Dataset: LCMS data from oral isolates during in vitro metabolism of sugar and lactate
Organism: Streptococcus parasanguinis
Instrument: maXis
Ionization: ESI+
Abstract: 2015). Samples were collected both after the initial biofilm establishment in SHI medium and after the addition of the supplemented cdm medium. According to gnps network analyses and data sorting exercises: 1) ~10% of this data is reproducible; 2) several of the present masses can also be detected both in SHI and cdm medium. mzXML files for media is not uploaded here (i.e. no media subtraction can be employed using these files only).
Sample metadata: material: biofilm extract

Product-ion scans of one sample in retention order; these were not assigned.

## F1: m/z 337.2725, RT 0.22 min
top (60-100%)	337.269
mid (5-25%)	193.994	334.378	249.087	298.079	334.098	151.010	210.864	229.958	228.894

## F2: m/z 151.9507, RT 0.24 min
top (60-100%)	135.104	150.128	134.097
high (25-60%)	136.107
mid (5-25%)	110.009	120.082	138.087	149.127
low (0-5%)	89.970	118.983

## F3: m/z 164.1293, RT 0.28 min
top (60-100%)	164.128
mid (5-25%)	145.003	102.091	113.034	146.073	116.963	122.014	119.083	120.103	120.015

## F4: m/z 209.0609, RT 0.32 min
top (60-100%)	183.149	135.025	140.021	155.037	193.097	112.024
high (25-60%)	96.015	105.016	149.057	169.077

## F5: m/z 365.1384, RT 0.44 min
top (60-100%)	249.030
high (25-60%)	156.981	174.993	365.134	138.967	131.000
mid (5-25%)	267.041	192.999	231.016	235.101

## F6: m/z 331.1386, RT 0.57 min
top (60-100%)	177.063
high (25-60%)	177.006	149.015
mid (5-25%)	131.001	301.072	283.060	112.995	289.026	311.240	319.094

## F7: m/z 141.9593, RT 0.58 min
top (60-100%)	113.029
high (25-60%)	126.036	112.023	123.022	131.975	113.070	141.961
mid (5-25%)	114.036	111.004	114.926

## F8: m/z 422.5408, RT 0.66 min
top (60-100%)	131.001	222.095
high (25-60%)	257.902	313.209	377.016	380.114	236.896	254.976	391.272	227.061

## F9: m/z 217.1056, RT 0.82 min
top (60-100%)	217.104
mid (5-25%)	187.110	155.082	157.008	205.100	182.973	174.994	140.047	176.929	200.064

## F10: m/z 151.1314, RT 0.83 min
top (60-100%)	135.103
high (25-60%)	134.095	151.129
mid (5-25%)	132.004	120.079	136.106	113.964	134.059	128.025	136.990

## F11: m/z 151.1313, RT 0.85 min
top (60-100%)	135.104
high (25-60%)	151.130	134.097	136.108
mid (5-25%)	120.080	118.068	148.113	149.122	135.152	110.004

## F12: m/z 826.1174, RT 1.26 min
top (60-100%)	622.028
high (25-60%)	205.095	188.071
mid (5-25%)	206.100	623.033	624.029	540.009
low (0-5%)	478.003	189.074	553.400

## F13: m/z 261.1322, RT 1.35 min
top (60-100%)	261.128
mid (5-25%)	208.078	131.083	231.085	155.082	193.006	128.984	105.068	126.973	126.096

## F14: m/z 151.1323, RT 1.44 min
top (60-100%)	135.102
high (25-60%)	134.098	151.130
mid (5-25%)	122.084	132.005	136.110	123.099	120.080	110.975	135.059

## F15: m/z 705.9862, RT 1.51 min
top (60-100%)	644.010
high (25-60%)	645.010
mid (5-25%)	602.017	705.983	465.988	419.069	263.031	537.181	562.005	378.424

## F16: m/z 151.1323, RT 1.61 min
top (60-100%)	135.103
high (25-60%)	134.096	151.132
mid (5-25%)	132.006	128.020	134.002	120.084	141.026	131.005	110.006

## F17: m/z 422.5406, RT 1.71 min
top (60-100%)	149.010	241.003	377.013	295.193	307.069	378.005	271.939
high (25-60%)	341.188	379.055	112.992

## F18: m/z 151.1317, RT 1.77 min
top (60-100%)	135.104	134.097
high (25-60%)	120.079	136.106
mid (5-25%)	132.004	149.042	122.114	131.026	144.003	130.028

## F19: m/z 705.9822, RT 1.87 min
top (60-100%)	644.005
high (25-60%)	622.033
mid (5-25%)	645.020	283.099	602.045	473.380	402.304	603.063	640.984	333.000

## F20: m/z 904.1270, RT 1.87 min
top (60-100%)	644.013	283.104
mid (5-25%)	284.107	645.017	646.021	301.120	624.022	261.116	319.072	641.075

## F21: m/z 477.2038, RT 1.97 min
top (60-100%)	283.105
high (25-60%)	299.089	317.099
mid (5-25%)	284.107	281.081	271.097	253.086	280.099	197.124	335.097

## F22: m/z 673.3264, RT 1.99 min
top (60-100%)	477.202	495.209	299.090
high (25-60%)	317.103	281.081	478.205
mid (5-25%)	496.211	300.093	280.094	475.176

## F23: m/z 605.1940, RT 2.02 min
top (60-100%)	280.096	363.088	299.071	345.073
high (25-60%)	317.078	335.088
mid (5-25%)	410.155	261.122	346.086	300.066

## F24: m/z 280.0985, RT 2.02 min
top (60-100%)	280.095
high (25-60%)	262.123	261.126	197.132
mid (5-25%)	107.045	219.106	159.045	237.120	165.031	170.981

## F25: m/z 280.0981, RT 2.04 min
top (60-100%)	280.097
high (25-60%)	261.119
mid (5-25%)	175.007	136.075	233.127	211.039	219.106	132.035	107.052	240.108

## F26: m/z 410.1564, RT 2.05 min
top (60-100%)	280.096
mid (5-25%)	335.091	282.098	341.236	317.084	154.073	212.064	408.129	386.069	374.146

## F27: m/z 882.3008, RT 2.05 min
top (60-100%)	380.076	622.181
high (25-60%)	362.061	361.048	333.052	576.151	575.155	623.187
mid (5-25%)	363.061	621.167

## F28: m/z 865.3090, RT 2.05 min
top (60-100%)	605.191	345.073
high (25-60%)	363.086	335.089	317.080	606.195	559.183
mid (5-25%)	346.081	299.070	608.188

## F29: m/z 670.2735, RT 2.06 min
top (60-100%)	280.097	410.153	410.658
mid (5-25%)	299.071	317.092	411.156	473.178	413.276	335.086	577.156

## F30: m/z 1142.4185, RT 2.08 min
top (60-100%)	622.178	380.076	362.066
mid (5-25%)	623.180	363.063	882.286	299.068	559.185	624.187	883.299

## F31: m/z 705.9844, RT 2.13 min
top (60-100%)	644.005
high (25-60%)	705.990
mid (5-25%)	518.006	645.012	646.024	534.017	686.008	549.628	640.587	577.520

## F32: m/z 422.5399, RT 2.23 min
top (60-100%)	186.967	221.031	251.944	375.009	377.023	207.012	194.000	327.964	386.015	250.991

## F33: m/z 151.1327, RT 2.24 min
top (60-100%)	135.104
high (25-60%)	151.131	134.098	136.106
mid (5-25%)	120.081	132.003	110.010	134.943	128.986	88.010

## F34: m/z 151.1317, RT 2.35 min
top (60-100%)	135.104
high (25-60%)	134.096	151.131
mid (5-25%)	136.109	132.006	137.116	133.098	128.986	134.117	121.087

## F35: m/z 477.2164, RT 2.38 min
top (60-100%)	251.082
mid (5-25%)	252.083	249.121
low (0-5%)	267.124	253.080	149.020	295.203	205.049	405.007	250.122

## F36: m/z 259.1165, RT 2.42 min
top (60-100%)	259.113
mid (5-25%)	199.128	239.057	221.035	215.136	186.058	235.001	161.089	219.112	173.948

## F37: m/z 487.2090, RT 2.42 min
top (60-100%)	259.115
mid (5-25%)	260.116	305.105	325.029	243.127	396.176	238.931	316.026	253.143	223.045

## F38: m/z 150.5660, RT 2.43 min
top (60-100%)	135.104
high (25-60%)	134.096
mid (5-25%)	98.980	136.106	131.002	132.006	114.966	116.934	146.033	104.008

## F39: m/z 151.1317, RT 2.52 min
top (60-100%)	135.105
high (25-60%)	134.097
mid (5-25%)	151.130	120.079	132.002	127.031	101.010	110.981	137.109	97.994

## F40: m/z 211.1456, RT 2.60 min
top (60-100%)	211.143
mid (5-25%)	154.079	186.082	182.976	151.029	125.985	117.061	138.137	155.079	163.078

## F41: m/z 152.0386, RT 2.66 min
top (60-100%)	150.127	135.104
high (25-60%)	134.097
mid (5-25%)	144.053	107.071	135.038	122.039	136.021	137.027	133.008

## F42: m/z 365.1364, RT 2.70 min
top (60-100%)	365.133
mid (5-25%)	276.077	361.271	243.087	277.176	336.072	217.938	341.012	221.031	191.934

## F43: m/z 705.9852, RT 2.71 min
top (60-100%)	644.009
high (25-60%)	622.033
mid (5-25%)	705.980	645.020	246.999	548.071	550.940	214.984	427.923	503.510

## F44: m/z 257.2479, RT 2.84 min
top (60-100%)	130.064
mid (5-25%)	191.177	144.104	208.139	109.065	221.031	205.180	131.074	95.083	150.909

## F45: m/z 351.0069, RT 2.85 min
top (60-100%)	349.182
mid (5-25%)	249.989	241.025	201.887	338.001	181.054	333.178	311.064	167.113	314.062

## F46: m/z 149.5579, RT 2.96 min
top (60-100%)	135.104
mid (5-25%)	136.107	134.097	132.006	120.079	112.954	134.062	105.029	110.971	130.025

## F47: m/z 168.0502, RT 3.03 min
top (60-100%)	115.056	142.068
high (25-60%)	147.049	137.053	151.083	168.047	107.017	133.993	128.945	119.037

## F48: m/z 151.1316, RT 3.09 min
top (60-100%)	135.104
mid (5-25%)	134.096	151.131	121.023	136.106	135.068	147.059	132.004	91.059	122.096

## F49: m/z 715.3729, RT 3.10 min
top (60-100%)	505.232	313.105	523.243	331.116
high (25-60%)	295.095	506.236	524.250
mid (5-25%)	314.109	507.234	297.065

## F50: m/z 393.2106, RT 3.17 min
top (60-100%)	393.210
mid (5-25%)	360.031	185.122	222.018	244.924	288.985	311.991	329.172	338.993	118.937

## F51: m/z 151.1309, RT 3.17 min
top (60-100%)	135.105
high (25-60%)	134.094
mid (5-25%)	151.132	136.106	137.047	120.079	132.002	121.087	110.015	122.092

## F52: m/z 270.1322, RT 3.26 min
top (60-100%)	270.131
high (25-60%)	211.143
mid (5-25%)	161.967	236.964	169.136	149.008	265.954	248.122	111.080	183.154

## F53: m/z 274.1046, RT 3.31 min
top (60-100%)	233.125
mid (5-25%)	234.128	251.138	235.132
low (0-5%)	189.084	211.143	252.134	182.903	233.235	177.014

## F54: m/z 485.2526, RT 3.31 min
top (60-100%)	485.250
high (25-60%)	483.255
mid (5-25%)	276.142	274.102	162.031	275.109	293.126	211.143	352.160	465.240

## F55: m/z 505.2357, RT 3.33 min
top (60-100%)	313.106
high (25-60%)	295.096	331.117	505.230
mid (5-25%)	285.112	267.100	332.119	249.089	314.107	303.128

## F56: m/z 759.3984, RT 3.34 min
top (60-100%)	549.255	303.121	567.266
high (25-60%)	339.121	550.257	375.142	267.107	285.113	357.135	311.128

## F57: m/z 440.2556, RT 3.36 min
top (60-100%)	233.126
mid (5-25%)	211.143	251.137	183.109	362.051
low (0-5%)	339.118	234.133	228.060	203.059	352.197

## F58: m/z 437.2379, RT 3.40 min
top (60-100%)	437.235
mid (5-25%)	275.093	136.934	156.015	197.973	228.118	244.053	265.088	308.029	397.188

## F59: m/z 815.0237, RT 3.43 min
top (60-100%)	644.008
mid (5-25%)	198.052	722.965	740.956	409.904	722.831	723.019	457.482	211.150	362.020

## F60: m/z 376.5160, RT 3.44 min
top (60-100%)	216.088
mid (5-25%)	345.130	217.089	130.062	132.005	204.073	149.011	235.007	269.934	201.063

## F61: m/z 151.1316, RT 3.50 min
top (60-100%)	135.104
high (25-60%)	134.097	151.129
mid (5-25%)	132.005	120.081	136.108	122.095	118.929	108.988	132.078

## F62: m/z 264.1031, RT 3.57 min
top (60-100%)	264.102
high (25-60%)	262.093
mid (5-25%)	174.990	120.081	169.059	239.048	255.043	124.987	172.111	139.034

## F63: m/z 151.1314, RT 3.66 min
top (60-100%)	135.104
high (25-60%)	134.097
mid (5-25%)	151.131	120.080	136.109	105.072	91.055	112.011	148.116	149.047

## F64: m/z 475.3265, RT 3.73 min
top (60-100%)	475.324
mid (5-25%)	245.123	267.111	446.107	170.062	452.550	405.424	388.070	364.087	250.994

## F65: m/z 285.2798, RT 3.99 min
top (60-100%)	130.065
mid (5-25%)	131.068	132.077	131.001	159.091	193.997
low (0-5%)	171.063	285.280	137.128	125.069

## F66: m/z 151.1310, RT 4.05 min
top (60-100%)	135.104
high (25-60%)	134.097
mid (5-25%)	120.082	151.131	136.108	132.003	91.053	121.085	149.122	118.071

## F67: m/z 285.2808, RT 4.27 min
top (60-100%)	130.065
high (25-60%)	131.069	285.283
mid (5-25%)	131.003	193.997	219.180	121.085	142.061	148.979	176.995

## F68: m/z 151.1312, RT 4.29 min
top (60-100%)	135.106
high (25-60%)	136.108
mid (5-25%)	151.132	134.097	120.082	110.008	132.003	110.980	91.044	112.995

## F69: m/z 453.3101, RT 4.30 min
top (60-100%)	453.308
high (25-60%)	154.159	340.224	195.152
mid (5-25%)	239.174	406.217	215.138	211.179	156.998	189.042

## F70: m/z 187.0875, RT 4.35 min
top (60-100%)	187.086
mid (5-25%)	159.091	145.924	106.904	174.071	161.074	159.040	163.055	134.053	174.989

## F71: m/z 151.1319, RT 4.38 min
top (60-100%)	135.105	134.096
high (25-60%)	151.129
mid (5-25%)	136.105	132.006	148.111	128.020	104.014	126.064	66.002

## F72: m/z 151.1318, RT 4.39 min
top (60-100%)	135.104
high (25-60%)	134.096
mid (5-25%)	151.131	136.104	132.007	120.081	116.906	136.014	79.055	145.072

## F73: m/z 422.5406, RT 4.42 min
top (60-100%)	377.015
high (25-60%)	344.065	393.969	133.103	413.970	220.993	383.134	149.009	213.109	345.048

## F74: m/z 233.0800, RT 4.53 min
top (60-100%)	233.078
mid (5-25%)	215.124	203.031	188.034	210.156	139.974	186.963	120.077	192.059	141.956

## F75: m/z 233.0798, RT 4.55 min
top (60-100%)	233.077
mid (5-25%)	191.981	157.076	176.972	206.090	208.995	181.099	126.033	140.955	144.993

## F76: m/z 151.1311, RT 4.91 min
top (60-100%)	135.105
high (25-60%)	151.131
mid (5-25%)	134.097	136.108	93.060	110.010	118.012	135.045	107.075
low (0-5%)	106.066

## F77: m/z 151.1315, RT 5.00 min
top (60-100%)	135.104
high (25-60%)	134.096	151.131
mid (5-25%)	120.082	132.003	136.105	139.181	106.066	134.002	132.078

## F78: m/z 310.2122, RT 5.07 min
top (60-100%)	250.178
mid (5-25%)	310.211	251.182	232.133	287.070	236.951	290.218	131.003	219.009	128.984

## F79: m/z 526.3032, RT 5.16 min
top (60-100%)	526.302
high (25-60%)	215.138	171.091
mid (5-25%)	284.177	312.168	181.092	227.155	268.087	395.227	335.850

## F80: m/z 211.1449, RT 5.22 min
top (60-100%)	211.143
mid (5-25%)	157.051	172.087	130.071	193.955	100.991	209.117	187.143	193.994	186.966

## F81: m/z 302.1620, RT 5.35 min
top (60-100%)	302.160
mid (5-25%)	116.052	172.115	254.065	257.241	244.896	196.134	264.238	217.076	197.047

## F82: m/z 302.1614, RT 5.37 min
top (60-100%)	302.158
mid (5-25%)	116.055	211.014	173.956	206.005	160.038	149.999	173.007	113.043	239.049

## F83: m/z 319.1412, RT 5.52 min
top (60-100%)	319.140
high (25-60%)	231.123
mid (5-25%)	108.057	163.059	277.128	146.032	132.892	231.009	182.083	237.117

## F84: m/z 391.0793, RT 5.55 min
top (60-100%)	391.077
mid (5-25%)	249.078	279.078	360.011	165.973	166.985	332.067	255.307	241.059	264.085

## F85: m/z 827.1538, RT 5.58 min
top (60-100%)	781.145	827.150	782.149
high (25-60%)	614.154	615.164	556.151
mid (5-25%)	616.179	622.036	783.146	583.466

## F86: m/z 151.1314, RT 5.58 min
top (60-100%)	135.104
high (25-60%)	151.132	134.096
mid (5-25%)	136.105	120.080
low (0-5%)	115.058	128.023	116.004	114.021	111.055

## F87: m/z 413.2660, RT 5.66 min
top (60-100%)	391.076
high (25-60%)	400.082	249.070
mid (5-25%)	248.064	392.081	401.079	269.069	332.054	400.037	227.040

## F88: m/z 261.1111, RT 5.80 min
top (60-100%)	261.109
mid (5-25%)	259.144	216.114	244.003	131.004	244.121	186.089	184.984	160.983	212.062

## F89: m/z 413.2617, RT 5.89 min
top (60-100%)	391.076
high (25-60%)	400.080	392.078	278.079	166.986	248.067
mid (5-25%)	390.079	165.977	249.077	362.070

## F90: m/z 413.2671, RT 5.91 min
top (60-100%)	391.076
high (25-60%)	248.065	400.083
mid (5-25%)	392.078	165.977	166.983	401.091	255.077	257.074	242.077

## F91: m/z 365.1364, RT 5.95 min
top (60-100%)	365.134
mid (5-25%)	213.115	270.036	341.023	149.021	172.994	185.144	273.985	193.961	240.102

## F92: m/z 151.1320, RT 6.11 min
top (60-100%)	135.104
high (25-60%)	134.097	151.131	136.108
mid (5-25%)	120.079
low (0-5%)	103.052	124.954	88.042	128.025	117.072

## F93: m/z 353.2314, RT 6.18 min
top (60-100%)	353.227
mid (5-25%)	186.050	206.978	248.918	351.209	176.102	202.954	332.118	135.115	222.965

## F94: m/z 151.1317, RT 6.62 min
top (60-100%)	135.105
high (25-60%)	134.097
mid (5-25%)	151.131	120.080	136.106
low (0-5%)	106.064	128.025	132.081	135.154	132.005

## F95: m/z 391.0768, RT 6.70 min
top (60-100%)	299.999	284.920	339.063	152.987	166.969	174.129	351.007	385.913	235.071	286.990

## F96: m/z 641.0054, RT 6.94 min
top (60-100%)	287.136	269.127
high (25-60%)	492.166	411.502	641.006	564.873	136.079	331.125	612.267	624.615

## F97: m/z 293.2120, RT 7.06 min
top (60-100%)	293.216	291.068	244.996	213.074	253.999	160.050	198.993	169.103	252.153	154.070

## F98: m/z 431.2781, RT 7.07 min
top (60-100%)	431.276
mid (5-25%)	311.180	334.091	138.026	173.083	340.766	355.271	275.093	211.946	274.918

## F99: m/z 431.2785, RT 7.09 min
top (60-100%)	431.277
mid (5-25%)	410.130	364.182	429.160	327.118	377.078	419.664	256.020	411.134	300.965

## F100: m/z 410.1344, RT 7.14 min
top (60-100%)	410.134
mid (5-25%)	359.248	184.065	116.052	193.025	321.066	169.023	232.980	354.715	325.238

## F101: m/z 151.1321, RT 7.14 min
top (60-100%)	135.104
high (25-60%)	134.097	151.131
mid (5-25%)	136.108	120.079	108.082
low (0-5%)	148.113	134.937	96.081	105.068

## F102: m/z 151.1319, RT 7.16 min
top (60-100%)	135.105
high (25-60%)	134.097	151.130
mid (5-25%)	136.107	120.081	121.088
low (0-5%)	106.064	107.981	128.023	149.118

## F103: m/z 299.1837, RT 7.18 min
top (60-100%)	299.184
mid (5-25%)	257.247	211.141	177.998	111.078	206.963	174.079	205.198	161.952	248.246

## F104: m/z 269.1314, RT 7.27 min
top (60-100%)	254.248
mid (5-25%)	100.076
low (0-5%)	140.007	169.064	185.049	229.216	145.104	255.240	104.067	230.888

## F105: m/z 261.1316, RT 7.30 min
top (60-100%)	261.129
mid (5-25%)	259.279	243.177	250.137	126.022	126.967	147.001	211.034	188.922	112.997

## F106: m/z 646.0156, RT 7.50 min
top (60-100%)	644.010
mid (5-25%)	581.239	646.018	503.198	582.241	477.203
low (0-5%)	488.187	417.226	599.263	531.386

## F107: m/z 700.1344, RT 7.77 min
top (60-100%)	672.133	691.148	690.142	673.131
high (25-60%)	660.165	616.177	617.173	692.143	700.133	674.171

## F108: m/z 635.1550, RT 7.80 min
top (60-100%)	616.175	635.148
high (25-60%)	617.177
mid (5-25%)	557.157	614.183	556.574	633.178	522.282	633.394	556.159

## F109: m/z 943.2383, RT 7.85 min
top (60-100%)	616.171
high (25-60%)	617.177
mid (5-25%)	614.188	618.175	325.220	744.159	799.124	788.140	736.837	679.311

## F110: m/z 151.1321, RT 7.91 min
top (60-100%)	135.104
mid (5-25%)	134.096	151.130	136.107	120.081	135.071	118.068
low (0-5%)	106.065	122.097	108.103

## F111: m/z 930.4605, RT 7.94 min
top (60-100%)	616.176	617.179
high (25-60%)	614.185
mid (5-25%)	618.181	730.315	682.645	642.034	772.054	575.170	485.150

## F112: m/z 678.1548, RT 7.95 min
top (60-100%)	616.176	617.177
high (25-60%)	557.155
mid (5-25%)	654.168	618.173	558.167	557.312	612.725	559.173	519.132

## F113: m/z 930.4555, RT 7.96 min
top (60-100%)	616.175
high (25-60%)	617.182	618.199
mid (5-25%)	135.003	557.164	354.982	701.160	775.065	614.173	616.623

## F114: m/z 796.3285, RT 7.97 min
top (60-100%)	616.175
high (25-60%)	614.190
mid (5-25%)	617.182	615.171	618.180	557.166	635.174	559.179	634.051	420.933

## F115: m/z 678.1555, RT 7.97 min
top (60-100%)	616.174
high (25-60%)	617.180
mid (5-25%)	618.178	557.169	654.170	635.194	558.159	263.002	556.917	550.460

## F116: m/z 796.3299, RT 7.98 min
top (60-100%)	616.176
high (25-60%)	617.179
mid (5-25%)	557.170	618.172	614.169	619.164	692.152	429.374	558.167	620.032

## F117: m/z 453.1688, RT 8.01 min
top (60-100%)	453.167
mid (5-25%)	128.065	281.031	336.072	255.043	392.943	202.951	282.035	298.029	153.004

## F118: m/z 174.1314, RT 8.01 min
top (60-100%)	174.131
mid (5-25%)	118.069	132.002	151.073	145.056	152.060	124.985	150.025	133.002	169.051
